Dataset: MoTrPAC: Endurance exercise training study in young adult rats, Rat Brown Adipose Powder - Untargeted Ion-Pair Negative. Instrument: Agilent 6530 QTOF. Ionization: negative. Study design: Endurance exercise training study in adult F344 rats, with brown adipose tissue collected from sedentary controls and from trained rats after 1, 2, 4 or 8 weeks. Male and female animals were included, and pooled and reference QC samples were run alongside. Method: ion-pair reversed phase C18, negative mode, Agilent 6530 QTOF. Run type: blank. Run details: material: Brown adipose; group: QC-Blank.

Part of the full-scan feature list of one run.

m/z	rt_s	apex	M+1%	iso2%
59.015	18	2.2e4	-	-
310.203	18	1.4e4	28	-
116.929	57	1.0e4	-	-
546.988	60	5.8e3	-	-
790.998	62	2.7e4	28	-
1136.974	62	8.7e3	-	-
693.021	62	5.2e3	-	-
715.015	63	6.5e5	21	6
633.015	63	6.3e5	18	5
551.014	63	5.9e5	16	4
797.016	63	5.5e5	23	8
879.016	63	4.7e5	25	8
469.014	63	4.4e5	13	3
961.016	63	4.0e5	27	9
1043.016	63	3.2e5	29	-
1125.016	63	2.3e5	35	13
1167.004	63	6.0e4	32	-
223.013	63	4.8e4	10	-
701.000	63	3.1e4	23	-
781.041	63	2.5e4	28	-
872.999	63	2.5e4	-	-
945.041	63	2.2e4	32	-
1029.002	63	2.1e4	33	-
1036.999	63	2.1e4	35	-
743.044	63	2.0e4	22	-
1119.000	63	1.8e4	43	-
1111.002	63	1.8e4	-	-
825.043	63	1.6e4	32	-
907.041	63	1.6e4	32	-
989.042	63	1.6e4	-	-
1064.007	63	1.5e4	-	-
1071.036	63	1.3e4	-	-
1023.004	63	1.2e4	-	-
1191.041	63	1.2e4	-	-
1046.005	63	9.6e3	-	-
1112.998	63	9.5e3	-	-
941.004	63	8.8e3	-	-
811.029	63	5.3e3	-	-
900.006	63	4.8e3	-	-
812.985	63	4.6e3	-	-
1040.004	63	4.5e3	-	-
289.040	63	4.0e3	-	-
387.014	64	3.4e5	11	3
141.012	64	1.8e5	6	-
305.013	64	1.7e5	9	3
921.001	64	9.5e4	25	9
1003.003	64	8.5e4	30	11
1085.003	64	7.3e4	30	13
699.041	64	3.0e4	20	-
783.001	64	2.9e4	24	-
865.001	64	2.7e4	25	26
619.000	64	2.6e4	19	-
59.013	64	2.6e4	-	-
863.041	64	2.5e4	-	-
947.001	64	2.5e4	34	30
617.041	64	2.4e4	22	-
954.999	64	2.2e4	30	-
1027.041	64	1.9e4	-	-
535.040	64	1.7e4	-	-
1109.041	64	1.5e4	-	-
661.044	64	1.5e4	26	-
453.040	64	1.4e4	-	-
1193.003	64	1.4e4	52	68
579.044	64	1.3e4	-	-
982.006	64	9.8e3	-	-
371.040	64	9.5e3	-	-
936.969	64	8.7e3	29	-
987.027	64	8.1e3	-	-
1167.510	64	7.6e3	-	-
1069.026	64	7.4e3	-	-
989.989	64	7.2e3	-	-
729.029	64	5.3e3	-	-
730.987	64	4.7e3	-	-
648.986	64	4.3e3	-	-
333.043	64	4.1e3	-	-
839.002	65	1.1e5	19	8
757.001	65	1.1e5	18	6
536.999	65	2.2e4	-	-
676.005	65	1.6e4	-	-
1018.967	65	1.0e4	40	-
1054.973	65	9.9e3	-	-
497.044	65	9.5e3	-	-
1100.968	65	9.4e3	-	-
905.027	65	9.1e3	-	-
1182.966	65	8.8e3	-	-
823.028	65	7.6e3	-	-
854.969	65	7.3e3	-	-
741.027	65	7.1e3	-	-
772.970	65	6.9e3	-	-
415.044	65	6.8e3	-	-
690.971	65	6.2e3	-	-
907.988	65	4.8e3	-	-
647.028	65	4.6e3	-	-
1058.987	65	4.5e3	-	-
1123.972	65	4.1e3	-	-
750.985	66	1.8e4	-	-
1120.985	66	1.0e4	-	-
956.981	66	9.4e3	-	-
810.968	66	8.4e3	-	-
595.013	66	5.4e3	-	-
902.978	66	4.4e3	-	-
710.997	67	1.4e4	-	-
792.998	67	1.3e4	-	-
604.976	67	1.1e4	-	-
768.984	67	9.1e3	-	-
916.994	67	6.6e3	-	-
422.998	68	2.1e4	-	-
299.007	68	1.6e4	-	-
340.994	68	1.2e4	11	-
628.992	68	9.0e3	-	-
440.970	68	8.4e3	-	-
546.991	68	7.0e3	-	-
622.974	68	6.0e3	-	-
538.998	68	4.2e3	-	-
1037.932	68	4.1e3	-	-
234.976	69	1.5e4	10	41
498.983	69	9.3e3	-	-
598.959	69	8.0e3	-	-
516.955	69	7.8e3	-	-
556.971	69	6.4e3	-	-
434.950	69	5.9e3	-	-
580.986	69	5.8e3	-	-
400.979	69	4.8e3	-	-
534.921	69	4.0e3	-	-
61.989	69	3.9e3	-	-
518.950	69	3.9e3	-	-
217.003	70	2.5e4	-	-
456.995	70	5.1e3	-	-
392.966	70	4.9e3	-	-
116.929	71	1.5e4	-	-
474.968	71	6.4e3	-	-
374.993	71	5.8e3	-	-
416.980	71	4.8e3	-	-
229.175	72	4.8e3	-	-
133.041	74	4.3e3	-	-
323.147	75	7.1e3	-	-
280.114	75	4.4e3	-	-
150.079	76	1.8e4	-	-
122.065	76	5.6e3	-	-
295.132	76	4.4e3	-	-
160.936	83	7.6e3	12	-
279.078	85	1.1e4	-	-
361.080	86	1.3e4	-	-
443.084	86	8.8e3	-	-
121.088	86	6.6e3	-	-
537.042	86	5.9e3	-	-
379.053	86	5.7e3	-	-
525.087	86	5.4e3	19	-
461.056	86	5.3e3	18	74
505.158	86	5.3e3	-	-
423.154	86	4.6e3	-	-
437.067	86	4.1e3	-	-
341.151	86	3.9e3	-	-
59.014	87	6.4e3	-	-
203.091	87	5.3e3	-	-
543.059	88	3.9e3	-	-
505.000	100	4.8e3	23	-
422.997	102	6.9e3	-	-
580.985	102	6.4e3	-	-
498.983	103	7.1e3	-	-
340.994	105	4.7e3	-	-
516.953	111	7.4e3	26	-
598.956	114	5.8e3	-	-
434.949	116	5.7e3	-	-
532.921	118	4.6e3	30	88
141.017	119	1.4e4	-	-
480.985	120	1.3e4	-	-
236.972	121	7.7e3	-	-
492.952	121	5.0e3	-	-
656.955	121	4.5e3	-	-
381.009	122	2.4e4	15	-
463.012	122	2.2e4	18	5
374.992	122	1.4e4	-	-
558.967	122	7.9e3	27	-
416.978	122	6.2e3	20	-
574.952	122	5.9e3	-	-
627.019	122	5.4e3	33	-
616.922	122	4.7e3	-	-
640.969	122	4.4e3	33	-
378.904	122	4.3e3	-	-
552.885	122	4.0e3	-	-
545.015	123	1.1e4	-	-
562.987	123	6.4e3	-	-
510.935	123	6.2e3	26	-
296.900	123	4.2e3	-	-
732.932	123	4.0e3	-	-
217.003	124	3.6e4	-	-
299.006	124	2.0e4	12	-
538.998	124	1.5e4	-	-
316.979	124	8.0e3	-	-
482.982	124	6.5e3	-	-
714.959	124	5.8e3	-	-
387.026	124	5.5e3	-	-
703.003	124	5.0e3	-	-
556.971	125	1.7e4	19	-
456.995	125	1.3e4	-	-
398.982	125	1.1e4	-	-
638.974	125	1.1e4	-	-
621.001	125	1.0e4	22	-
392.965	125	8.4e3	-	-
